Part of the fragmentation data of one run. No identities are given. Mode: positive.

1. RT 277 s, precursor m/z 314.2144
m/z 159.0680 (79), 160.0744 (36), 162.0551 (16), 172.0772 (58), 184.0746 (46), 188.0721 (17), 196.0756 (16), 198.0911 (31), 312.1953 (19), 314.2121 (100).

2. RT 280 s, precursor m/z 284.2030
m/z 146.0585 (5), 159.0690 (30), 168.0809 (5), 172.0761 (21), 175.0636 (18), 184.0772 (24), 185.0816 (18), 186.0575 (16), 198.0918 (9), 284.2017 (100).

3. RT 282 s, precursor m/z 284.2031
m/z 159.0691 (30), 172.0786 (14), 174.0548 (3), 175.0634 (12), 184.0769 (46), 185.0821 (20), 186.0632 (10), 188.0710 (6), 198.0907 (8), 284.2018 (100).

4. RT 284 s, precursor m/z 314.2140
m/z 158.0583 (15), 159.0677 (68), 160.0758 (15), 162.0538 (12), 172.0760 (30), 175.0614 (25), 184.0771 (38), 185.0807 (12), 188.0725 (12), 314.2118 (100).

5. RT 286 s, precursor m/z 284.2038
m/z 159.0679 (22), 168.0800 (6), 172.0756 (15), 173.0810 (3), 175.0615 (5), 184.0755 (49), 185.0825 (21), 186.0806 (8), 198.0925 (6), 284.2013 (100).

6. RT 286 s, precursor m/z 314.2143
m/z 158.0593 (17), 159.0663 (56), 160.0751 (14), 162.0568 (16), 172.0764 (46), 175.0627 (15), 184.0757 (38), 198.0897 (23), 296.2003 (22), 314.2109 (100).

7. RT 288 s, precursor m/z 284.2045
m/z 159.0687 (22), 168.0796 (4), 172.0750 (16), 173.0808 (2), 175.0624 (3), 184.0762 (32), 185.0822 (17), 188.0738 (2), 198.0910 (7), 284.2006 (100).

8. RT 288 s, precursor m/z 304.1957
m/z 159.0705 (48), 160.0680 (11), 162.0541 (9), 172.0730 (16), 175.0613 (31), 176.0686 (7), 186.0856 (12), 188.0704 (8), 286.1873 (7), 302.2124 (100).

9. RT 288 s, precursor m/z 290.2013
m/z 146.0618 (3), 147.0706 (8), 159.0689 (3), 175.0640 (37), 176.0701 (4), 188.0709 (7), 189.0748 (3), 219.1748 (3), 288.1972 (100).

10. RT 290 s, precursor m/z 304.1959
m/z 158.0585 (6), 159.0687 (46), 160.0693 (7), 162.0576 (13), 172.0743 (11), 175.0608 (14), 186.0899 (13), 188.0761 (5), 284.1978 (5), 302.2120 (100).

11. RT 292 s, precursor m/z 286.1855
m/z 159.0674 (13), 172.0741 (8), 174.0544 (9), 175.0637 (37), 184.0744 (16), 185.0815 (12), 186.0555 (57), 188.0707 (19), 284.2007 (22), 286.1844 (100).

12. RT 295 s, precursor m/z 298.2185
m/z 159.0673 (31), 160.0709 (6), 172.0755 (29), 175.0653 (8), 176.0693 (9), 184.0755 (18), 185.0813 (11), 186.0855 (12), 296.1964 (8), 298.2158 (100).

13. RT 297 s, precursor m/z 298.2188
m/z 159.0681 (39), 160.0703 (6), 172.0760 (25), 173.0818 (11), 184.0755 (34), 185.0859 (9), 186.0666 (5), 210.0846 (6), 296.2033 (14), 298.2167 (100).

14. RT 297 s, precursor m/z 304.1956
m/z 146.0649 (6), 159.0681 (31), 172.0745 (8), 175.0632 (25), 188.0763 (7), 200.0676 (6), 202.0831 (8), 284.1910 (9), 302.2130 (100), 304.1977 (13).

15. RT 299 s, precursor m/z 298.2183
m/z 159.0678 (27), 160.0700 (7), 172.0741 (28), 175.0628 (11), 184.0747 (19), 185.0816 (15), 186.0878 (10), 199.0964 (7), 296.1972 (20), 298.2157 (100).

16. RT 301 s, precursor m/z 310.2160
m/z 159.0688 (100), 172.0744 (44), 184.0770 (79), 185.0839 (32), 186.0896 (41), 198.0909 (46), 200.0988 (19), 210.0895 (25), 228.1381 (22), 310.2143 (95).

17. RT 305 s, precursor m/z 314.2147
m/z 159.0685 (61), 160.0699 (10), 172.0768 (26), 174.0570 (9), 175.0615 (29), 184.0762 (25), 188.0708 (35), 198.0896 (27), 312.2277 (52), 314.2106 (100).

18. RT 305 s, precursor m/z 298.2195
m/z 146.0631 (3), 159.0687 (29), 168.0861 (4), 172.0760 (20), 173.0830 (9), 184.0767 (37), 185.0819 (17), 186.0771 (7), 188.0758 (3), 298.2159 (100).

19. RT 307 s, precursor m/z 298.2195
m/z 159.0683 (30), 168.0798 (7), 172.0747 (29), 173.0786 (9), 175.0620 (4), 184.0740 (58), 185.0817 (19), 186.0864 (12), 198.0933 (4), 298.2157 (100).

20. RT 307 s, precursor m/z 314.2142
m/z 146.0602 (15), 159.0669 (43), 160.0687 (11), 172.0750 (19), 175.0614 (36), 184.0768 (27), 188.0675 (16), 198.0911 (32), 312.2256 (47), 314.2112 (100).

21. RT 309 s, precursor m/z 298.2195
m/z 159.0687 (31), 160.0736 (7), 168.0798 (5), 172.0746 (29), 175.0600 (4), 184.0761 (32), 185.0834 (28), 186.0822 (8), 198.0921 (5), 298.2156 (100).

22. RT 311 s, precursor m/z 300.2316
m/z 159.0685 (34), 160.0703 (5), 172.0755 (18), 173.0797 (5), 175.0630 (6), 184.0767 (19), 185.0841 (12), 186.0645 (7), 298.2173 (56), 300.2297 (100).

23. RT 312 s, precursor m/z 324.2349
m/z 159.0682 (62), 172.0728 (54), 173.0815 (19), 184.0757 (23), 185.0799 (28), 198.0920 (51), 199.0916 (22), 200.1031 (15), 254.1581 (16), 324.2317 (100).

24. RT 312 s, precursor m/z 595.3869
m/z 127.0605 (52), 230.1228 (50), 283.1071 (60), 301.1350 (56), 315.1831 (78), 330.0825 (62), 332.1703 (50), 418.1678 (48), 510.2747 (100), 514.2275 (74).

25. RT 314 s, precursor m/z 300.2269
m/z 159.0689 (52), 160.0717 (8), 172.0743 (28), 175.0631 (19), 184.0774 (14), 186.0557 (25), 198.1211 (7), 202.0835 (8), 298.2151 (49), 300.2225 (100).

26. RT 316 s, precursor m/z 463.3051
m/z 98.0323 (9), 199.0955 (10), 213.0846 (9), 243.1232 (8), 299.1256 (10), 337.1626 (10), 338.1805 (8), 341.1879 (9), 451.2134 (7), 463.3011 (100).

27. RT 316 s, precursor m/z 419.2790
m/z 207.2080 (8), 215.0430 (6), 219.0999 (7), 293.1585 (7), 307.0120 (13), 311.1952 (7), 376.3222 (9), 377.9810 (7), 379.2336 (8), 419.2729 (100).

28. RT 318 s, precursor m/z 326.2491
m/z 159.0691 (22), 172.0753 (53), 173.0806 (11), 184.0763 (16), 185.0795 (6), 186.0923 (9), 198.0926 (17), 199.0994 (8), 324.2332 (42), 326.2477 (100).

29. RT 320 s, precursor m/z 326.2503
m/z 159.0677 (21), 160.0732 (9), 172.0754 (44), 173.0798 (11), 184.0740 (16), 185.0801 (4), 186.0876 (7), 198.0908 (18), 324.2320 (30), 326.2477 (100).

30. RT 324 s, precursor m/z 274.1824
m/z 147.0681 (5), 159.0640 (7), 172.0734 (11), 175.0581 (14), 186.0583 (7), 188.0723 (12), 196.0936 (5), 264.7841 (8), 272.2053 (10), 274.1809 (100).

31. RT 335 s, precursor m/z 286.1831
m/z 159.0681 (25), 174.0501 (18), 175.0642 (100), 185.0810 (15), 186.0538 (80), 187.0676 (15), 188.0659 (29), 200.0975 (13), 202.0922 (15), 286.1854 (65).

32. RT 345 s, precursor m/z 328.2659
m/z 159.0669 (18), 160.0666 (4), 170.0560 (3), 172.0792 (6), 184.0770 (9), 185.0865 (3), 188.0663 (4), 228.1255 (3), 326.2443 (13), 328.2628 (100).

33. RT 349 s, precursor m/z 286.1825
m/z 136.0588 (15), 159.0683 (32), 175.0627 (100), 176.0765 (17), 184.0812 (20), 186.0550 (76), 187.0572 (16), 188.0726 (35), 198.0893 (16), 212.1085 (26).

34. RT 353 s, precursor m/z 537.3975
m/z 159.0924 (9), 172.0652 (8), 215.0054 (11), 258.1776 (7), 291.0666 (9), 310.1949 (9), 340.3244 (8), 380.2891 (9), 498.4081 (10), 537.3898 (100).

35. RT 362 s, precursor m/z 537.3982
m/z 171.0131 (5), 340.3141 (10), 369.2082 (7), 441.2084 (6), 534.3094 (4), 537.3933 (100).

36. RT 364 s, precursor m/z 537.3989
m/z 168.0005 (6), 192.0001 (5), 226.1461 (5), 263.1578 (6), 284.2658 (4), 315.1194 (5), 340.3204 (16), 369.2200 (4), 492.3207 (5), 537.3916 (100).

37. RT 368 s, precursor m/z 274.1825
m/z 146.0598 (20), 159.0663 (18), 172.0653 (10), 175.0612 (22), 176.0766 (9), 186.0505 (11), 214.0625 (11), 242.1104 (10), 272.1923 (25), 274.1830 (100).

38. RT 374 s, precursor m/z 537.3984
m/z 105.0638 (73), 121.0617 (100), 155.0658 (87), 269.1160 (100), 286.1819 (70), 340.3276 (73), 369.1976 (73), 525.1385 (63).

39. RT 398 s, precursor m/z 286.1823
m/z 116.0721 (11), 131.0427 (12), 147.0680 (19), 175.0626 (63), 176.0509 (13), 184.0732 (25), 186.0556 (57), 188.0740 (37), 212.0896 (13), 286.1797 (100).

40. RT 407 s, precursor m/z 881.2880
m/z 116.0527 (10), 172.1158 (39), 286.0338 (15), 288.0321 (4), 368.3512 (4), 471.1025 (100), 472.1054 (15), 473.0979 (62), 474.1001 (8), 475.1031 (5).

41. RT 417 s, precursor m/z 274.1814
m/z 118.0652 (15), 146.0804 (21), 159.0721 (37), 162.0564 (16), 173.0782 (14), 175.0598 (36), 188.0640 (50), 189.0794 (14), 258.1570 (17), 272.2007 (100).

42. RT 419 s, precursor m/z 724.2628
m/z 359.0443 (11), 433.1096 (10), 435.1177 (9), 667.2005 (12), 669.2009 (9), 683.2330 (90), 684.2411 (25), 685.2286 (46), 685.4342 (100), 686.4338 (34).

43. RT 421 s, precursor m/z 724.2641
m/z 333.0424 (7), 359.0448 (10), 433.1211 (8), 667.2095 (11), 683.2377 (100), 684.2416 (22), 685.2300 (34), 685.4389 (93), 686.2307 (8), 686.4398 (22).

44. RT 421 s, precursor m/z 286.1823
m/z 145.0506 (9), 160.0673 (9), 162.0491 (11), 175.0631 (59), 176.0687 (8), 184.0742 (35), 186.0548 (86), 188.0700 (26), 198.0811 (9), 286.1812 (100).

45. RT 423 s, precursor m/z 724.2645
m/z 401.0851 (6), 415.1079 (9), 667.1984 (13), 669.1943 (7), 683.2369 (100), 684.2405 (27), 685.2383 (31), 685.4380 (48), 686.2429 (11), 686.4465 (16).

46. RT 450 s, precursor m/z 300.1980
m/z 159.0645 (21), 172.0896 (11), 186.0560 (20), 187.0595 (10), 188.0634 (31), 189.0699 (11), 192.0793 (12), 200.0760 (15), 298.2127 (31), 300.1956 (100).

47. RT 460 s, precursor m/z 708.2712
m/z 299.0276 (6), 317.0362 (5), 333.0578 (10), 383.0839 (6), 433.1185 (6), 651.2082 (22), 667.2354 (100), 668.2370 (40), 669.2296 (49), 670.2368 (7).

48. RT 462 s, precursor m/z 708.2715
m/z 299.0272 (13), 317.0374 (13), 383.0854 (14), 433.1143 (15), 651.2025 (29), 653.1899 (14), 667.2360 (100), 668.2374 (31), 669.2262 (44), 670.2288 (16).

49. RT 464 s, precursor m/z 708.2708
m/z 317.0344 (6), 463.0535 (6), 596.1576 (7), 611.1597 (7), 651.1968 (19), 652.2052 (7), 667.2342 (100), 668.2396 (30), 669.2347 (39), 670.2328 (9).

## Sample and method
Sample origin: Pseudomonas aeruginosa
MS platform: microTOF LC
Run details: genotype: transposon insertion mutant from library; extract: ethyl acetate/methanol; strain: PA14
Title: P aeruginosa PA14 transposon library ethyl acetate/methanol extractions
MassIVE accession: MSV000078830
